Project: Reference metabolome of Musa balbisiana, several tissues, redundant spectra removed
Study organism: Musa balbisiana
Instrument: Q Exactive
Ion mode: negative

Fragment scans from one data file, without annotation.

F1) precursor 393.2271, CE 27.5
311.2235(999)
139.1121(316)
233.1162(287)
59.0127(283)
171.1024(275)
61.9872(241)
293.2129(210)
333.2052(193)
193.0843(179)
393.2221(164)

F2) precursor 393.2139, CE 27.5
59.0126(999)
351.2030(384)
71.0127(361)
101.0234(294)
89.0234(208)
73.0284(168)
113.0236(145)
189.1493(120)
85.0284(94)
161.0450(89)

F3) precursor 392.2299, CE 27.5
61.9872(999)

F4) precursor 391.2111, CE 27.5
331.1898(999)
59.0126(826)
309.2077(674)
291.1971(625)
61.9872(295)
193.0845(252)
313.1787(162)
137.0965(136)
248.1029(118)
332.1915(91)

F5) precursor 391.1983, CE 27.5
59.0126(999)
89.0233(61)
71.0126(49)
101.0235(42)

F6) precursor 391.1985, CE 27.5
59.0126(999)
71.0127(398)
349.1874(333)
101.0235(285)
141.0914(223)
73.0283(162)
113.0235(136)
85.0284(135)
161.0450(128)
89.0234(121)

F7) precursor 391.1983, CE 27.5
59.0127(999)
71.0127(354)
349.1875(292)
101.0235(225)
141.0915(184)
73.0284(154)
85.0284(118)
161.0452(106)
113.0236(105)
89.0234(94)

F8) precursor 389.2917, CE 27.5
59.0126(999)
70.0764(41)

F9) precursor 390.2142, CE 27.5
61.9872(999)

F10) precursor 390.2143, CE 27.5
61.9872(999)
59.0127(41)

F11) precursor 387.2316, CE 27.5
59.0126(999)
89.0236(215)
71.0127(186)
332.9699(173)
149.0246(155)

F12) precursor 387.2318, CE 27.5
59.0126(999)
71.0126(488)
85.0285(368)
161.0446(367)
89.0233(295)
380.7367(295)
101.0233(246)
186.8909(244)

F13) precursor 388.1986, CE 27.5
61.9872(999)

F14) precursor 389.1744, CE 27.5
78.9579(999)
389.1741(107)
96.9686(88)

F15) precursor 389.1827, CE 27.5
59.0127(999)
61.9872(507)
167.1073(387)

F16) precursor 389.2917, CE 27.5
59.0126(999)

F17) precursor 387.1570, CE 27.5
152.0712(999)
387.1571(960)
190.0507(512)
122.0604(497)
222.0772(448)
158.0242(122)
132.0448(93)
107.0367(83)
134.0368(82)
149.0601(68)

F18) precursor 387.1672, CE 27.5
387.1666(999)
59.0127(630)
71.0127(185)
89.0234(177)
207.1026(118)
101.0235(117)
113.0236(77)
119.0342(71)
163.1123(45)
85.0284(44)

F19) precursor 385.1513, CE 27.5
59.0126(999)

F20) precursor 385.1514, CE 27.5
59.0126(999)

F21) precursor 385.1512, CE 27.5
59.0126(999)
71.0127(76)
89.0235(59)
113.0235(55)
101.0234(49)

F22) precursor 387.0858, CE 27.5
233.0974(999)
59.0127(761)
277.0873(714)
99.0055(694)
261.0923(571)
113.0212(568)
247.0770(465)
305.0826(360)
217.1024(298)
61.9873(276)

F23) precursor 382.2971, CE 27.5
59.0126(999)

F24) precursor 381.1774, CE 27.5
59.0126(999)

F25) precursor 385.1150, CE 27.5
267.0728(999)
385.1145(526)
113.0235(450)
71.0127(420)
121.0287(393)
249.0620(389)
59.0127(388)
85.0284(307)
89.0233(187)
91.0543(170)

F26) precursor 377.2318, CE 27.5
295.2285(999)
277.2180(417)
171.1023(352)
377.2307(349)
317.2105(324)
59.0118(215)
296.2323(107)
361.2005(74)
278.2210(60)

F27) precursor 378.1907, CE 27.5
61.9872(999)
378.1902(52)

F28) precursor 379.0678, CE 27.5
69.0334(999)
185.0088(480)
59.0126(299)
57.0334(282)
99.0078(272)
99.0442(221)
97.0285(197)
101.0235(96)
235.1186(94)
125.0237(60)

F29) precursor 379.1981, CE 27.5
59.0127(999)

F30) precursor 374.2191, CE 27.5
61.9872(999)
59.0126(280)
217.0031(217)
174.9918(52)

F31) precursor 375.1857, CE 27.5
359.1542(999)
291.0917(891)
360.1559(186)
292.0931(129)
375.1854(111)
159.0842(104)

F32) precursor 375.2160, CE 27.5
275.2022(999)
293.2130(934)
171.1022(660)
375.2148(495)
315.1945(482)
59.0126(479)
121.1015(283)
294.2157(110)
359.1841(110)
278.1141(100)

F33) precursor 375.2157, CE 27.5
293.2128(999)
278.1140(813)
95.0492(355)
59.0126(265)
315.1947(247)
294.2164(127)
246.1239(114)
195.1388(107)
223.1343(82)
338.1226(82)

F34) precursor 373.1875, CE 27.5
59.0126(999)
71.0127(59)

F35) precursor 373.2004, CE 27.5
291.1972(999)
165.1280(229)
373.2005(180)
313.1791(141)
59.0126(136)
292.2009(111)
247.2070(107)
273.1868(71)

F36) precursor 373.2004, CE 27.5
313.1791(999)
291.1973(681)
59.0127(222)
121.1016(170)
314.1829(117)
185.1182(114)
125.0964(91)
245.1907(90)
292.2015(65)
197.1181(42)

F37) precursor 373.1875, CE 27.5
59.0126(999)
71.0127(60)

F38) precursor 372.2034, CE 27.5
61.9872(999)

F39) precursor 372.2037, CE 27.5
61.9872(999)

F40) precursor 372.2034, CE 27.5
61.9872(999)

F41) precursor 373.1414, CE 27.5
341.1148(999)
152.0711(877)
132.0448(711)
122.0604(344)
297.1251(309)
373.1407(219)
59.0127(136)
342.1179(108)
176.0349(91)
108.0446(78)

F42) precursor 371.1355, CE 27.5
69.0334(999)
185.0089(603)
59.0126(299)
99.0078(248)
97.0285(181)
371.1355(165)
71.0127(129)
101.0235(97)
73.0284(71)
141.0186(67)

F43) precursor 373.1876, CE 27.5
59.0126(999)
71.0127(72)
101.0234(47)

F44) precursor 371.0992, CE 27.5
135.0445(999)
173.0451(621)
191.0558(317)
371.0996(186)
93.0336(136)
209.0301(118)
197.0453(112)
85.0284(104)
123.0443(55)
179.0349(49)

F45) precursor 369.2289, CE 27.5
59.0126(999)
369.2286(703)
211.1338(448)
309.2078(220)
197.1180(72)
183.1388(56)
291.1972(56)
181.1226(41)
212.1368(40)

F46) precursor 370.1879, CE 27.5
61.9872(999)
121.0287(119)
59.0127(84)

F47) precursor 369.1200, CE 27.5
141.0187(999)
69.0334(644)
97.0285(617)
223.0461(332)
183.1023(324)
369.1198(322)
85.0284(300)
185.0089(296)
173.0451(222)
111.0079(103)

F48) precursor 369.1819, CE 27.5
369.1815(999)
311.2236(229)
59.0127(131)
171.1023(101)
293.2125(85)
139.1118(37)
211.1336(36)
193.1232(33)
183.0123(26)
61.9871(22)

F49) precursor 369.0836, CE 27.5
223.0460(999)
85.0284(726)
205.0353(301)
111.0079(265)
129.0186(224)
57.0334(115)
173.0453(101)
71.0127(91)
83.0127(75)
59.0126(73)

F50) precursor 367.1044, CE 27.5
193.0504(999)
134.0366(574)
367.1042(78)
173.0448(58)
194.0538(56)
117.0336(51)
149.0603(47)

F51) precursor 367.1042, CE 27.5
173.0451(999)
93.0336(189)
193.0504(167)
134.0367(140)
191.0559(70)
155.0345(48)
174.0485(48)
367.1042(48)

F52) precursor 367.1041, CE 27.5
173.0451(999)
93.0336(400)
134.0366(321)
193.0504(155)
111.0443(71)
67.0177(69)
137.0237(59)
155.0343(55)
191.0558(49)
71.0126(45)

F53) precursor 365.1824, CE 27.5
59.0126(999)

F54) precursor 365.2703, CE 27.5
365.2703(999)
279.1972(164)
59.0126(125)
347.2595(54)
85.0647(29)
280.1997(21)
219.1762(16)
201.0251(13)
112.9402(11)

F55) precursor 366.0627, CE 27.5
61.9872(999)
303.0671(55)

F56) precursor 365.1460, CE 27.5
57.0334(999)
59.0126(986)
99.0441(749)
101.0234(351)
221.1028(333)
125.0237(196)
71.0127(178)
85.0283(102)
113.0236(93)
365.1437(81)

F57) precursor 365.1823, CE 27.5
59.0126(999)

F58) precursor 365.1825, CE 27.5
59.0127(999)

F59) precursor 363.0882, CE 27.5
335.0932(999)
363.0883(436)
232.0894(285)
231.0815(219)
275.0719(202)
221.0606(190)
336.0965(132)
261.0562(63)
289.0510(61)
218.0737(49)

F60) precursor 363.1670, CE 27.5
59.0126(999)
